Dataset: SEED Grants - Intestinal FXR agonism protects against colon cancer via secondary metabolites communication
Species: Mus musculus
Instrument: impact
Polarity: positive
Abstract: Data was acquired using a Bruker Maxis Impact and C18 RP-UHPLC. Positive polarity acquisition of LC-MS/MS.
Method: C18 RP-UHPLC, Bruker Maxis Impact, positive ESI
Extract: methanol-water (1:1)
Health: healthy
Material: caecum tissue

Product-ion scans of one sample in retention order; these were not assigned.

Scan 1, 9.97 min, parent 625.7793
MZ:
117.091,157.119,175.130,389.244,438.285,447.283,496.323,505.329,541.001,563.368,621.404,622.019,623.021,624.025
relative abundance:
7,8,15,15,15,19,10,16,10,14,17,36,100,27

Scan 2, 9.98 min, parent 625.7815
MZ:
87.041,233.174,313.199,389.245,447.284,456.978,467.800,505.326,540.992,563.372,621.409,622.018,623.022,624.021
relative abundance:
6,6,7,17,22,6,8,13,11,14,13,38,100,24

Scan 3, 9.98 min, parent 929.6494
MZ:
117.088,175.134,284.812,313.195,389.247,505.332,551.353,563.364,621.406,622.411,737.484,795.529,853.586,911.603
relative abundance:
50,41,34,52,67,100,47,45,62,48,41,72,35,37

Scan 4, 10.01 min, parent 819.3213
MZ:
115.073,117.089,175.130,233.171,389.244,447.285,505.323,554.360,563.367,621.409,670.441,679.448,737.488,795.533
relative abundance:
43,71,90,100,46,64,46,36,43,45,40,63,41,43

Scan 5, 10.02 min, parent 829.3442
MZ:
117.088,175.130,233.170,389.238,447.288,563.371,612.399,825.553,825.805,826.053,826.306,826.550,826.808,827.054
relative abundance:
19,26,21,10,12,10,14,40,85,100,97,33,19,16

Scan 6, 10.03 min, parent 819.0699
MZ:
115.073,117.089,175.129,233.170,389.245,447.286,505.328,525.339,554.365,563.366,621.405,679.446,737.486,795.529
relative abundance:
50,88,78,100,43,38,53,31,33,45,42,38,33,47

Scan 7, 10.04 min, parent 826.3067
MZ:
175.131,409.259,438.281,447.286,496.321,525.340,554.362,583.378,612.403,641.425,670.445,679.448,699.461,826.305
relative abundance:
50,58,51,47,63,63,72,48,46,45,46,48,48,100

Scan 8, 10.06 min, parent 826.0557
MZ:
175.130,438.280,467.303,496.320,525.340,554.362,583.385,612.402,612.904,621.408,670.442,699.967,795.529,826.053
relative abundance:
43,38,44,43,39,49,43,52,44,36,44,38,38,100

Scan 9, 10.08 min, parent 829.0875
MZ:
117.088,175.129,233.173,389.242,583.386,612.408,670.940,825.551,825.802,826.053,826.309,826.555,826.812,827.059
relative abundance:
9,9,9,7,7,7,6,31,84,100,47,40,19,10

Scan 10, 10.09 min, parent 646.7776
MZ:
117.089,331.206,380.238,380.739,389.246,438.286,447.281,448.282,467.292,496.323,505.320,506.331,563.370,621.405
relative abundance:
34,43,43,51,90,40,100,52,47,86,90,34,46,83

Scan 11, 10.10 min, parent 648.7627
MZ:
175.130,284.820,371.233,389.245,438.279,447.285,467.301,468.305,496.318,503.310,505.323,563.357,621.398,648.762
relative abundance:
21,12,11,21,22,52,24,12,13,12,16,15,26,100

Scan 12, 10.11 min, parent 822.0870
MZ:
117.088,175.131,233.171,447.284,496.320,505.326,525.339,563.367,583.384,612.401,621.409,641.423,679.450,795.531
relative abundance:
72,100,71,66,74,76,57,55,61,67,50,53,54,60

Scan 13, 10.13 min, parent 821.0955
MZ:
117.089,175.129,233.171,447.286,467.298,496.322,505.326,525.340,563.367,612.402,621.405,641.422,679.448,795.531
relative abundance:
80,94,100,62,50,51,67,51,55,56,55,64,69,64

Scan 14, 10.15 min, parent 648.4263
MZ:
175.129,331.206,380.243,389.244,390.251,447.281,505.325,506.330,563.365,564.367,619.386,621.404,632.450,648.429
relative abundance:
9,10,15,22,8,19,22,10,15,9,8,15,8,100

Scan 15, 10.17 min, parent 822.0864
MZ:
117.089,175.129,233.172,389.243,409.259,438.280,447.286,496.322,505.325,525.341,563.368,583.382,670.442,795.529
relative abundance:
85,100,73,64,63,64,65,72,62,60,66,70,62,83

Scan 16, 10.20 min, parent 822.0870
MZ:
117.089,175.130,186.120,233.171,447.285,467.301,496.322,505.326,525.340,554.362,583.382,612.401,621.407,795.531
relative abundance:
80,100,67,74,62,60,56,58,57,60,63,63,56,53

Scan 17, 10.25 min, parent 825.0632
MZ:
117.088,233.170,438.279,447.285,467.302,496.320,505.325,525.340,554.361,583.380,612.402,641.421,679.445,737.488
relative abundance:
77,73,83,73,84,77,82,75,100,71,95,80,75,81

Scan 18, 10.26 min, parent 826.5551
MZ:
380.240,409.259,438.781,467.298,496.320,525.338,554.360,583.378,612.401,641.419,670.443,670.943,699.964,826.554
relative abundance:
65,93,70,88,88,75,96,100,98,77,79,68,75,87

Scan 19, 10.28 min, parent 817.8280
MZ:
115.073,117.090,157.118,175.129,215.142,233.170,371.234,389.246,447.286,467.297,505.326,563.368,621.410,679.442
relative abundance:
54,60,44,100,39,88,32,44,51,36,77,41,43,39

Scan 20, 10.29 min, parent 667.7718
MZ:
313.191,380.239,389.245,438.278,447.286,496.319,505.329,506.324,563.364,621.405,622.415,665.649,665.844,667.774
relative abundance:
7,7,23,10,27,7,13,10,15,16,10,13,7,100

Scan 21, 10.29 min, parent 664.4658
MZ:
117.090,136.059,157.117,331.201,389.245,447.283,448.296,467.306,505.325,563.372,564.373,621.404,622.012,622.417
relative abundance:
58,100,44,38,65,65,54,51,56,58,44,91,41,36

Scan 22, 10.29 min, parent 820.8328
MZ:
117.089,175.130,186.119,233.171,389.244,447.286,496.320,505.328,563.367,612.405,621.407,679.448,737.489,795.526
relative abundance:
100,90,66,92,60,76,60,80,89,54,64,68,61,61

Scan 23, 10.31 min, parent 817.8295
MZ:
115.072,117.088,157.119,175.129,186.120,233.171,389.242,447.286,505.324,563.362,621.409,679.449,737.490,795.523
relative abundance:
29,94,42,98,33,100,46,45,59,41,33,46,51,48

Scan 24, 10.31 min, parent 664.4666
MZ:
136.060,175.131,313.197,389.245,438.275,438.777,447.285,448.298,505.332,551.362,563.362,583.385,621.406,622.413
relative abundance:
80,68,41,100,40,55,80,40,93,42,87,47,82,77

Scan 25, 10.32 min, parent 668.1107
MZ:
117.092,233.170,389.244,447.281,467.804,505.325,506.324,525.334,563.370,622.010,622.394,665.238,665.436,668.110
relative abundance:
19,18,32,39,16,25,17,17,38,17,26,48,16,100

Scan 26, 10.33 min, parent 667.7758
MZ:
117.089,175.029,438.279,447.281,467.291,487.316,496.329,505.320,525.340,563.358,621.408,665.642,665.849,667.774
relative abundance:
20,13,27,15,13,12,16,19,19,15,20,27,14,100

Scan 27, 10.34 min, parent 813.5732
MZ:
115.071,117.089,175.128,186.122,233.169,291.213,313.191,447.277,505.328,563.369,622.408,679.445,795.533,811.793
relative abundance:
31,34,100,17,75,18,17,34,19,18,22,18,22,16

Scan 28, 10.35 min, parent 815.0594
MZ:
115.073,117.090,175.129,215.158,233.170,291.213,447.286,505.324,545.357,563.364,621.405,622.412,737.484,795.536
relative abundance:
20,83,100,19,86,36,41,32,21,22,23,20,26,33

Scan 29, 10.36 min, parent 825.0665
MZ:
186.120,233.171,409.259,447.285,467.301,496.321,525.341,554.361,563.365,583.378,612.399,641.420,670.441,728.484
relative abundance:
80,94,100,88,85,89,99,100,81,90,97,95,81,89

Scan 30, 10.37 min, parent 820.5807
MZ:
117.089,175.130,186.122,233.170,389.243,447.288,505.325,525.340,554.359,563.366,621.405,679.449,737.489,795.531
relative abundance:
55,72,42,100,44,58,54,46,43,53,62,57,57,48

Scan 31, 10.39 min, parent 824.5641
MZ:
175.129,233.170,409.259,438.279,467.301,496.320,525.340,554.360,563.365,583.382,612.402,612.902,670.441,795.526
relative abundance:
73,67,81,72,83,68,88,78,68,100,66,66,65,65

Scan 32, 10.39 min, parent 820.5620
MZ:
117.088,175.129,186.121,233.171,389.243,447.284,505.325,525.341,563.365,583.382,621.407,679.445,737.487,795.530
relative abundance:
94,100,63,96,58,77,87,56,76,59,77,75,59,63

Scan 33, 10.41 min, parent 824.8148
MZ:
175.129,233.170,438.278,447.283,467.298,496.319,505.323,525.340,563.368,583.380,612.401,621.407,641.420,679.446
relative abundance:
74,73,82,71,100,88,79,74,69,74,82,71,75,78

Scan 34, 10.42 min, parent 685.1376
MZ:
190.897,233.172,331.205,389.245,409.265,438.275,447.283,505.328,525.340,554.364,563.367,564.365,621.410,679.437
relative abundance:
50,40,37,39,37,47,100,73,47,37,83,43,60,57

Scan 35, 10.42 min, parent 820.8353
MZ:
117.089,175.129,186.120,233.170,438.282,447.283,467.299,496.319,525.338,554.359,563.365,621.408,737.486,795.528
relative abundance:
100,89,66,94,67,66,61,56,59,57,79,74,59,58

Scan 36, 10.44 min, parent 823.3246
MZ:
233.170,438.278,447.283,467.300,496.320,525.340,554.360,563.367,583.382,612.401,641.424,670.442,699.462,795.527
relative abundance:
92,95,80,91,86,100,94,80,87,85,77,84,87,79

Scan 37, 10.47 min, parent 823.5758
MZ:
117.089,175.129,233.170,438.279,467.299,496.318,525.340,554.361,583.383,612.403,621.408,641.423,737.487,795.527
relative abundance:
77,80,83,75,78,88,100,80,82,81,73,82,70,75

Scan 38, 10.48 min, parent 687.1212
MZ:
190.900,380.240,389.244,409.256,447.285,505.319,506.331,525.342,553.346,563.366,621.413,622.406,679.445,687.124
relative abundance:
7,10,10,15,24,15,7,8,9,13,15,8,8,100

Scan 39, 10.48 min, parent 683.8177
MZ:
115.074,313.195,322.198,371.249,389.245,409.252,447.284,467.797,496.322,505.323,563.367,621.406,679.448,680.456
relative abundance:
66,36,31,31,74,54,100,26,54,46,89,43,61,38

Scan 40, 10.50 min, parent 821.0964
MZ:
117.089,175.130,233.170,438.281,447.282,496.319,505.324,525.340,563.364,612.400,621.406,679.448,737.488,795.527
relative abundance:
65,100,95,61,65,62,59,61,65,63,61,63,63,53

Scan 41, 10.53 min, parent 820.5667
MZ:
117.088,175.129,233.170,447.283,496.320,505.325,525.341,563.362,583.378,612.399,621.406,679.448,737.486,795.528
relative abundance:
100,89,87,72,49,69,47,70,58,52,62,46,64,58

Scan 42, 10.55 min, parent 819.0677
MZ:
115.072,117.089,175.129,233.170,389.241,447.282,505.327,563.366,583.377,621.405,622.406,679.445,737.487,795.530
relative abundance:
38,67,100,85,35,58,52,65,31,59,27,47,50,47

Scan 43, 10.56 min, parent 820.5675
MZ:
117.088,175.128,186.120,233.170,389.243,447.285,496.318,505.326,525.340,563.366,583.381,621.406,679.446,737.489
relative abundance:
87,94,50,100,56,51,57,61,55,57,47,65,46,51

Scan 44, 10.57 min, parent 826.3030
MZ:
117.088,409.259,438.280,447.285,496.321,525.338,554.359,583.381,612.403,641.423,641.926,670.442,728.484,826.307
relative abundance:
52,50,58,53,73,67,78,62,57,50,51,65,52,100

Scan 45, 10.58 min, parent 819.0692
MZ:
115.073,117.088,175.130,186.120,233.170,291.211,447.286,505.328,563.366,583.379,621.408,679.448,737.488,795.532
relative abundance:
46,88,100,31,90,41,48,56,57,32,51,78,37,37

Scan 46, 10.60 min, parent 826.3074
MZ:
409.259,438.280,467.300,505.326,525.339,554.361,583.381,612.402,641.421,670.441,699.463,699.964,737.488,826.303
relative abundance:
67,66,63,56,68,72,76,64,72,59,59,56,62,100

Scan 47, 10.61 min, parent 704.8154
MZ:
157.103,175.130,291.213,313.194,380.237,447.279,496.322,505.324,525.340,563.361,621.394,661.433,679.436,680.454
relative abundance:
62,50,65,58,88,48,61,100,44,42,75,41,70,48

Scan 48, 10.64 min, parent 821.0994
MZ:
117.088,175.131,233.171,389.245,447.286,467.299,496.318,505.324,563.367,583.380,612.405,621.404,641.422,795.529
relative abundance:
76,100,96,63,76,70,80,92,81,67,76,93,72,83

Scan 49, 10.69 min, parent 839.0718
MZ:
117.089,175.130,233.170,389.246,438.277,505.325,525.338,532.343,563.363,621.405,679.442,825.802,836.811,837.061
relative abundance:
62,100,85,43,41,41,50,40,43,49,47,61,62,47

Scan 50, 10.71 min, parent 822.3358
MZ:
117.088,175.128,233.170,438.279,467.300,496.322,505.325,525.338,554.362,563.370,583.382,612.403,737.488,795.527
relative abundance:
72,87,100,61,63,85,74,68,73,68,85,67,65,62

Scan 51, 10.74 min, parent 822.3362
MZ:
117.088,175.130,233.171,438.280,447.285,467.302,496.321,505.327,525.342,554.364,563.367,583.383,670.444,737.488
relative abundance:
83,94,100,63,80,72,78,60,69,64,74,66,65,66

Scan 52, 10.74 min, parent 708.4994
MZ:
439.198,440.201,495.259,496.260,551.319,552.322,553.322,607.381,608.384,663.443,664.444,706.132,706.465,706.808
relative abundance:
13,10,86,26,100,34,9,74,38,77,36,15,11,8

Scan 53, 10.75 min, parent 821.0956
MZ:
117.089,175.129,186.121,233.170,447.286,505.326,525.343,554.362,563.368,612.402,621.409,679.449,737.492,795.528
relative abundance:
68,94,50,100,80,68,62,47,72,69,78,55,62,59

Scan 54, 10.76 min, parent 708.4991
MZ:
439.201,495.260,496.259,497.260,551.317,552.322,553.320,607.380,608.380,609.387,663.440,664.445,665.454,706.476
relative abundance:
15,75,22,5,100,37,6,72,36,8,47,28,10,8

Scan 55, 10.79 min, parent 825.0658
MZ:
175.129,233.171,409.259,438.280,467.299,496.321,505.324,525.340,554.361,583.382,612.403,641.423,679.448,737.490
relative abundance:
81,74,73,88,79,85,87,100,87,100,82,72,76,69

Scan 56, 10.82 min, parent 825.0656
MZ:
175.130,186.121,233.171,447.286,496.319,505.326,525.340,554.362,583.382,612.402,621.406,670.443,737.491,795.532
relative abundance:
100,83,89,95,82,82,88,85,95,91,80,90,81,96

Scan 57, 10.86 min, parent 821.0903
MZ:
117.089,175.130,186.120,233.170,438.280,447.284,505.328,525.342,554.357,563.367,621.406,679.448,737.489,795.528
relative abundance:
83,100,49,84,48,65,54,48,48,70,62,55,50,75

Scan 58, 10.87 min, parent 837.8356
MZ:
117.089,175.132,233.171,389.244,447.286,505.326,532.351,554.366,563.367,612.399,621.415,679.448,699.464,737.485
relative abundance:
56,78,100,49,63,86,45,47,66,43,60,52,56,51

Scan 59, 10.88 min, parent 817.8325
MZ:
117.087,157.119,175.131,233.171,291.209,389.246,447.286,496.323,505.321,563.375,621.406,679.445,737.488,795.527
relative abundance:
61,39,100,72,37,44,41,35,59,44,60,55,43,40

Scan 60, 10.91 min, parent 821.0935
MZ:
117.088,175.130,186.121,233.172,389.245,447.284,505.326,563.369,583.380,612.404,621.407,679.450,737.488,795.529
relative abundance:
84,98,75,96,64,70,78,81,72,60,100,65,94,67
